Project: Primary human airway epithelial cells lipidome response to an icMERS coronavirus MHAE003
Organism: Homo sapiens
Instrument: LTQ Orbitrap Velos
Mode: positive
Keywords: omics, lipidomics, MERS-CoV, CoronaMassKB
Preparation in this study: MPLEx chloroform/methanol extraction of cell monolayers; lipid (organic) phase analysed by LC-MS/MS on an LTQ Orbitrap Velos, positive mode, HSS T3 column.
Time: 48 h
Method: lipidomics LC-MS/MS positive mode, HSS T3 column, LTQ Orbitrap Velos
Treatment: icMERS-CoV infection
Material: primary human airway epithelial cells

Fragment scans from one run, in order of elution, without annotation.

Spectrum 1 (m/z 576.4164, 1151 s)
x=309.326 y=46
x=390.450 y=61
x=391.460 y=447
x=436.505 y=144
x=445.719 y=42
x=446.526 y=80
x=462.554 y=244
x=464.503 y=1000
x=475.494 y=104
x=476.541 y=107
x=477.456 y=246
x=489.579 y=47
x=492.494 y=62
x=501.660 y=56
x=502.710 y=187
x=503.780 y=48
x=513.563 y=103
x=515.503 y=47
x=517.542 y=49
x=518.549 y=161
x=519.603 y=46
x=520.449 y=77
x=531.530 y=116
x=548.650 y=405
x=557.648 y=129
x=558.586 y=802
x=559.583 y=488

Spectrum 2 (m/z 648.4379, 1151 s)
x=103.039 y=405
x=121.065 y=41
x=133.086 y=92
x=140.143 y=46
x=165.091 y=61
x=184.073 y=1000
x=247.205 y=50
x=291.232 y=79
x=490.384 y=93
x=492.400 y=105
x=493.401 y=64
x=535.404 y=113
x=536.414 y=91

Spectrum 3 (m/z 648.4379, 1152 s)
x=174.207 y=149
x=184.064 y=180
x=235.220 y=64
x=291.268 y=84
x=475.544 y=65
x=489.702 y=80
x=491.533 y=91
x=492.584 y=283
x=493.519 y=282
x=494.519 y=74
x=505.482 y=92
x=534.612 y=283
x=535.578 y=965
x=536.519 y=876
x=560.722 y=61
x=561.628 y=141
x=562.714 y=63
x=567.471 y=49
x=572.701 y=52
x=585.518 y=76
x=588.462 y=215
x=590.685 y=91
x=591.555 y=52
x=592.577 y=48
x=629.609 y=61
x=630.698 y=511
x=631.551 y=1000
x=637.064 y=46

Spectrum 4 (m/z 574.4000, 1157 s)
x=389.415 y=58
x=423.478 y=44
x=461.546 y=52
x=462.561 y=463
x=475.436 y=1000
x=476.193 y=70
x=501.607 y=84
x=513.473 y=102
x=514.467 y=90
x=517.425 y=121
x=518.431 y=79
x=529.554 y=55
x=555.650 y=42
x=556.696 y=130
x=557.616 y=744

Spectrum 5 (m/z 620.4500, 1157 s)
x=127.164 y=244
x=149.827 y=214
x=183.155 y=258
x=184.073 y=835
x=307.778 y=265
x=397.911 y=255
x=409.061 y=279
x=409.769 y=262
x=424.951 y=220
x=447.744 y=265
x=498.377 y=240
x=508.347 y=1000
x=535.234 y=545
x=562.429 y=402
x=565.211 y=564
x=565.856 y=225

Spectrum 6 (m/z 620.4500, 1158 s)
x=508.535 y=192
x=535.451 y=60
x=565.358 y=1000
x=566.129 y=51
x=602.561 y=95

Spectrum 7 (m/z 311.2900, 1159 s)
x=111.138 y=91
x=125.153 y=125
x=151.168 y=1000
x=151.901 y=107
x=165.210 y=455
x=165.909 y=88
x=177.184 y=142

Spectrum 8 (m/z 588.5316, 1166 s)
x=140.143 y=356
x=364.282 y=15
x=449.396 y=191
x=476.406 y=124
x=588.532 y=1000

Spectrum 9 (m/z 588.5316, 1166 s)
x=463.749 y=87
x=471.410 y=73
x=477.465 y=1000
x=478.568 y=60
x=485.427 y=80
x=499.926 y=67
x=507.729 y=134
x=509.826 y=62
x=511.608 y=65
x=525.566 y=240
x=528.380 y=253
x=530.661 y=137
x=532.339 y=499
x=543.031 y=132
x=543.707 y=246
x=544.567 y=63
x=545.600 y=115
x=553.578 y=64
x=556.484 y=100
x=561.270 y=76
x=570.614 y=661
x=571.586 y=374
x=579.973 y=268
x=580.650 y=69

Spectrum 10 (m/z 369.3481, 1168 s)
x=138.181 y=53
x=183.155 y=67
x=197.210 y=137
x=213.198 y=73
x=231.211 y=42
x=243.287 y=51
x=247.219 y=132
x=281.180 y=97
x=285.308 y=49
x=287.292 y=59
x=295.321 y=53
x=309.341 y=403
x=313.293 y=260
x=323.314 y=175
x=324.394 y=48
x=325.255 y=42
x=327.318 y=252
x=351.347 y=1000
x=352.431 y=244
x=354.432 y=165

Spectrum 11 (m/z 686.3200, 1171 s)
x=357.191 y=51
x=429.244 y=150
x=430.250 y=112
x=431.241 y=323
x=531.602 y=88
x=573.627 y=58
x=574.641 y=147
x=621.486 y=72
x=628.620 y=54
x=640.801 y=58
x=641.622 y=242
x=668.791 y=194
x=669.560 y=1000

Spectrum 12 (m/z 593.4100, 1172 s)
x=533.584 y=128
x=534.600 y=167
x=535.557 y=1000
x=536.882 y=88
x=537.551 y=83
x=548.515 y=40
x=557.529 y=42
x=561.609 y=48
x=575.566 y=382
x=576.544 y=90
x=581.771 y=103
x=584.826 y=72

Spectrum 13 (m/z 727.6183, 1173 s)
x=476.564 y=197
x=588.704 y=1000
x=615.715 y=526
x=709.696 y=236
x=710.702 y=538

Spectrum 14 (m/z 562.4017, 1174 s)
x=236.247 y=79
x=292.340 y=122
x=417.400 y=103
x=418.365 y=319
x=419.391 y=156
x=449.536 y=163
x=450.504 y=161
x=455.394 y=61
x=461.725 y=101
x=475.565 y=156
x=476.512 y=136
x=491.009 y=70
x=499.492 y=151
x=502.545 y=130
x=503.511 y=205
x=504.529 y=206
x=505.693 y=183
x=506.456 y=105
x=511.411 y=64
x=517.501 y=126
x=526.608 y=68
x=529.827 y=85
x=530.619 y=190
x=532.631 y=88
x=543.651 y=284
x=544.505 y=1000
x=545.474 y=625
x=553.417 y=99

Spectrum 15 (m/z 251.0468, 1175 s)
x=109.138 y=46
x=123.096 y=127
x=135.163 y=42
x=153.155 y=118
x=154.135 y=280
x=163.195 y=48
x=177.077 y=61
x=180.223 y=55
x=195.202 y=89
x=232.192 y=59
x=233.251 y=1000
x=234.238 y=119

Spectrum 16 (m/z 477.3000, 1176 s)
x=364.382 y=73
x=365.396 y=86
x=420.479 y=405
x=421.432 y=1000
x=433.457 y=65

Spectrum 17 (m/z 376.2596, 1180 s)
x=302.361 y=236
x=348.352 y=61
x=357.424 y=107
x=358.438 y=1000

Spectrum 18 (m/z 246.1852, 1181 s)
x=56.947 y=46
x=122.144 y=167
x=147.136 y=232
x=149.197 y=622
x=150.153 y=237
x=175.214 y=484
x=176.029 y=191
x=186.111 y=94
x=202.168 y=106
x=215.950 y=43
x=228.275 y=1000
x=229.285 y=661
x=230.286 y=42
x=231.264 y=101

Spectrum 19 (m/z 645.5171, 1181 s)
x=286.990 y=16
x=379.269 y=34
x=447.331 y=220
x=465.235 y=27
x=477.329 y=19
x=491.394 y=144
x=533.393 y=229
x=559.457 y=314
x=572.464 y=26
x=573.472 y=13
x=645.517 y=1000

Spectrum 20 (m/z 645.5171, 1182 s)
x=447.464 y=361
x=465.474 y=48
x=477.475 y=43
x=532.691 y=44
x=533.556 y=994
x=559.621 y=1000
x=572.713 y=55
x=582.518 y=52
x=589.627 y=54
x=615.695 y=71
x=627.683 y=56
x=634.100 y=85

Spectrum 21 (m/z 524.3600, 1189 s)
x=104.107 y=61
x=184.073 y=1000
x=185.077 y=229
x=186.077 y=156
x=299.182 y=41

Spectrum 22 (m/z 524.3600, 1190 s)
x=184.120 y=793
x=185.079 y=312
x=186.134 y=174
x=411.424 y=123
x=412.453 y=59
x=440.419 y=45
x=496.520 y=42
x=504.685 y=49
x=505.548 y=423
x=506.500 y=1000

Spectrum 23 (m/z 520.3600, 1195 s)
x=104.107 y=399
x=105.110 y=95
x=184.073 y=85
x=307.109 y=45
x=363.172 y=1000
x=407.299 y=55
x=419.234 y=966
x=460.251 y=207
x=461.254 y=524
x=475.297 y=310

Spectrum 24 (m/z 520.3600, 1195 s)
x=407.460 y=79
x=419.371 y=151
x=460.411 y=80
x=461.399 y=83
x=475.399 y=1000
x=476.026 y=62
x=502.545 y=51

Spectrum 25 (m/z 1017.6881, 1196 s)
x=104.107 y=189
x=184.073 y=1000
x=478.329 y=46
x=496.340 y=268
x=522.355 y=68

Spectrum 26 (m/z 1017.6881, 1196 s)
x=478.512 y=154
x=496.544 y=979
x=497.440 y=45
x=504.555 y=117
x=510.574 y=91
x=522.532 y=1000
x=536.592 y=49
x=625.686 y=406
x=679.725 y=67

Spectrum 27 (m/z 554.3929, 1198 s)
x=314.195 y=49
x=481.460 y=46
x=491.521 y=79
x=495.542 y=58
x=496.475 y=1000
x=498.268 y=46
x=509.521 y=85
x=536.546 y=131
x=537.600 y=165

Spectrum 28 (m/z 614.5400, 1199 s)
x=476.556 y=308
x=502.692 y=77
x=503.597 y=1000

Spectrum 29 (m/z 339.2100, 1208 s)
x=139.157 y=230
x=151.084 y=425
x=177.205 y=226
x=179.226 y=210
x=182.987 y=302
x=185.171 y=193
x=197.252 y=245
x=211.260 y=288
x=237.299 y=468
x=255.310 y=348
x=297.275 y=1000
x=319.800 y=205

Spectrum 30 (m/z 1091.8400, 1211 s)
x=614.762 y=199
x=615.756 y=641
x=616.749 y=1000
x=617.773 y=510
x=1073.729 y=47

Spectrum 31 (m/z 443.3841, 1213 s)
x=265.251 y=57
x=285.288 y=56
x=321.372 y=47
x=331.391 y=41
x=341.414 y=45
x=359.356 y=63
x=386.712 y=40
x=397.421 y=111
x=415.490 y=53
x=425.470 y=1000
x=426.505 y=219
x=434.787 y=45

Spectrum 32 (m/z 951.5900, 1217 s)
x=251.046 y=57
x=307.110 y=233
x=308.113 y=187
x=309.112 y=42
x=363.171 y=977
x=364.175 y=1000
x=365.178 y=361
x=419.236 y=205
x=420.238 y=323
x=421.239 y=127

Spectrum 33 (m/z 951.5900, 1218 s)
x=251.169 y=66
x=307.130 y=106
x=308.236 y=76
x=363.257 y=459
x=364.260 y=502
x=365.272 y=168
x=419.359 y=401
x=420.342 y=504
x=421.334 y=254
x=475.421 y=659
x=476.423 y=1000
x=477.401 y=546

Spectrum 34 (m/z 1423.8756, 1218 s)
x=311.115 y=209
x=328.666 y=680
x=472.184 y=226
x=489.128 y=642
x=509.168 y=495
x=528.305 y=289
x=536.571 y=294
x=550.186 y=256
x=623.061 y=582
x=627.611 y=328
x=736.545 y=357
x=796.532 y=284
x=888.946 y=372
x=906.367 y=259
x=929.207 y=201
x=936.189 y=199
x=1170.894 y=276
x=1223.803 y=342
x=1227.886 y=235
x=1251.744 y=217
x=1263.499 y=325
x=1289.986 y=1000
x=1291.905 y=242
x=1330.652 y=587
x=1347.148 y=439
x=1349.308 y=211
x=1381.234 y=607
x=1422.251 y=229

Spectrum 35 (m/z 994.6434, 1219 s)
x=513.744 y=42
x=519.491 y=1000
x=520.459 y=778
x=868.965 y=73
x=883.845 y=72
x=933.861 y=100

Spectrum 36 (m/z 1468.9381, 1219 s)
x=350.825 y=45
x=470.498 y=147
x=530.578 y=51
x=661.889 y=97
x=737.873 y=56
x=822.736 y=59
x=939.958 y=45
x=953.392 y=125
x=994.958 y=507
x=995.893 y=1000
x=997.902 y=87
x=1012.897 y=90
x=1054.640 y=47
x=1074.221 y=53
x=1171.660 y=47
x=1212.671 y=47
x=1217.337 y=67
x=1218.383 y=46
x=1232.443 y=176
x=1247.435 y=51
x=1262.652 y=85
x=1323.279 y=67
x=1343.487 y=64
x=1372.240 y=73
x=1385.289 y=100
x=1408.312 y=122
x=1413.179 y=162
x=1414.251 y=80

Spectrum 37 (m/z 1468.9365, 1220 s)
x=436.407 y=44
x=882.873 y=49
x=940.539 y=52
x=993.864 y=320
x=994.786 y=1000
x=995.410 y=60
x=1013.200 y=49
x=1105.947 y=40
x=1413.135 y=157
x=1423.323 y=46

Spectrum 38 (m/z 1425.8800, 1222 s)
x=298.733 y=284
x=371.755 y=356
x=406.398 y=349
x=410.904 y=227
x=466.121 y=199
x=529.847 y=222
x=549.789 y=217
x=554.159 y=187
x=584.197 y=174
x=689.760 y=565
x=703.979 y=181
x=779.218 y=384
x=785.772 y=319
x=858.889 y=252
x=890.209 y=1000
x=924.649 y=411
x=999.782 y=461
x=1073.295 y=187
x=1149.496 y=172
x=1199.763 y=282
x=1211.060 y=537
x=1223.434 y=181
x=1239.124 y=298
x=1286.042 y=234
x=1312.664 y=385
x=1320.410 y=515
x=1392.440 y=724
x=1419.775 y=202

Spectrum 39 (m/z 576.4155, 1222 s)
x=281.319 y=256
x=376.450 y=93
x=393.466 y=511
x=471.547 y=176
x=475.492 y=457
x=476.568 y=409
x=477.534 y=640
x=489.452 y=106
x=506.697 y=104
x=513.735 y=88
x=515.626 y=93
x=516.559 y=193
x=517.487 y=901
x=518.616 y=144
x=519.745 y=79
x=520.594 y=240
x=521.456 y=322
x=530.645 y=150
x=531.504 y=186
x=535.518 y=82
x=540.696 y=88
x=541.576 y=134
x=546.707 y=128
x=548.742 y=79
x=557.764 y=175
x=558.591 y=1000
x=559.615 y=544
x=567.946 y=94

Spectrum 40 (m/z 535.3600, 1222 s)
x=106.926 y=157
x=155.962 y=150
x=179.814 y=165
x=184.074 y=590
x=195.888 y=172
x=271.797 y=168
x=290.917 y=149
x=324.989 y=153
x=363.166 y=283
x=373.247 y=155
x=384.764 y=144
x=422.320 y=198
x=437.086 y=601
x=479.133 y=285
x=483.373 y=191
x=493.149 y=1000
x=517.399 y=144

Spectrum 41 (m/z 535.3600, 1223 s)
x=422.513 y=127
x=474.874 y=80
x=475.529 y=1000
x=476.495 y=151
x=479.154 y=111
x=493.386 y=48
x=517.628 y=196

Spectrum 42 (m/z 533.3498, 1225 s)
x=209.207 y=84
x=262.128 y=88
x=284.118 y=107
x=286.964 y=66
x=295.922 y=122
x=355.355 y=352
x=363.874 y=64
x=371.334 y=67
x=373.438 y=126
x=375.439 y=237
x=379.678 y=55
x=385.049 y=96
x=391.442 y=460
x=392.419 y=1000
x=395.670 y=162
x=406.714 y=79
x=433.383 y=118
x=434.514 y=74
x=450.164 y=168
x=457.431 y=114
x=472.669 y=201
x=473.663 y=233
x=476.441 y=135
x=477.458 y=890
x=480.474 y=138
x=497.545 y=69
x=515.018 y=559
x=515.652 y=484

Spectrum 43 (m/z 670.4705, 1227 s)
x=116.968 y=211
x=123.918 y=42
x=140.144 y=112
x=167.098 y=54
x=172.889 y=42
x=193.158 y=97
x=195.036 y=273
x=196.039 y=78
x=255.231 y=155
x=256.781 y=49
x=283.145 y=262
x=323.216 y=48
x=341.894 y=47
x=366.218 y=137
x=367.201 y=1000
x=384.228 y=262
x=420.312 y=44
x=468.285 y=300
x=485.312 y=225
x=528.511 y=49
x=562.962 y=48
x=568.383 y=72
x=569.371 y=301
x=580.391 y=46
x=586.395 y=767
x=602.607 y=63
x=652.436 y=165

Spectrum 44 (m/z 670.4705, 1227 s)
x=195.045 y=822
x=196.187 y=898
x=255.315 y=213
x=367.310 y=508
x=384.424 y=82
x=467.453 y=103
x=468.416 y=282
x=485.477 y=113
x=557.840 y=130
x=558.646 y=239
x=568.821 y=99
x=569.589 y=295
x=571.581 y=99
x=586.547 y=143
x=589.646 y=158
x=607.630 y=81
x=609.618 y=71
x=610.629 y=99
x=611.617 y=148
x=612.606 y=241
x=614.595 y=123
x=615.522 y=65
x=625.528 y=656
x=634.896 y=90
x=635.561 y=200
x=652.771 y=1000
x=653.501 y=774
x=654.378 y=65

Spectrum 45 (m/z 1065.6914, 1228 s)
x=344.350 y=617
x=369.385 y=402
x=398.446 y=273
x=455.384 y=284
x=524.475 y=322
x=591.436 y=461
x=661.884 y=278
x=682.723 y=360
x=703.477 y=301
x=733.785 y=267
x=752.765 y=350
x=764.671 y=299
x=810.264 y=403
x=883.699 y=286
x=894.006 y=262
x=907.676 y=303
x=949.299 y=267
x=953.915 y=463
x=979.627 y=301
x=991.864 y=343
x=1005.005 y=754
x=1005.849 y=325
x=1016.446 y=320
x=1023.088 y=331
x=1029.331 y=336
x=1030.921 y=332
x=1047.834 y=1000
x=1048.642 y=478

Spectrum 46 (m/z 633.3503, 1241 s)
x=216.235 y=182
x=383.413 y=55
x=419.403 y=459
x=567.556 y=62
x=597.607 y=1000

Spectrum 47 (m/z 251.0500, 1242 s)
x=113.129 y=147
x=126.115 y=85
x=135.165 y=162
x=138.154 y=399
x=149.157 y=1000
x=175.137 y=227
x=234.172 y=628

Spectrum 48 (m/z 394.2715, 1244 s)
x=376.425 y=250
x=377.356 y=1000

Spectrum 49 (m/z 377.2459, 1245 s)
x=123.165 y=71
x=151.113 y=58
x=155.080 y=208
x=195.244 y=45
x=251.191 y=90
x=255.246 y=110
x=279.260 y=81
x=293.350 y=107
x=303.345 y=84
x=307.348 y=73
x=321.247 y=214
x=331.404 y=73
x=341.347 y=97
x=358.413 y=58
x=359.394 y=1000

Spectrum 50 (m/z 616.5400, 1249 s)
x=477.581 y=66
x=502.667 y=315
x=503.611 y=1000
x=504.555 y=229

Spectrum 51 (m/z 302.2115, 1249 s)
x=162.206 y=50
x=232.294 y=84
x=247.208 y=76
x=267.094 y=43
x=274.343 y=50
x=284.263 y=1000
x=285.271 y=90
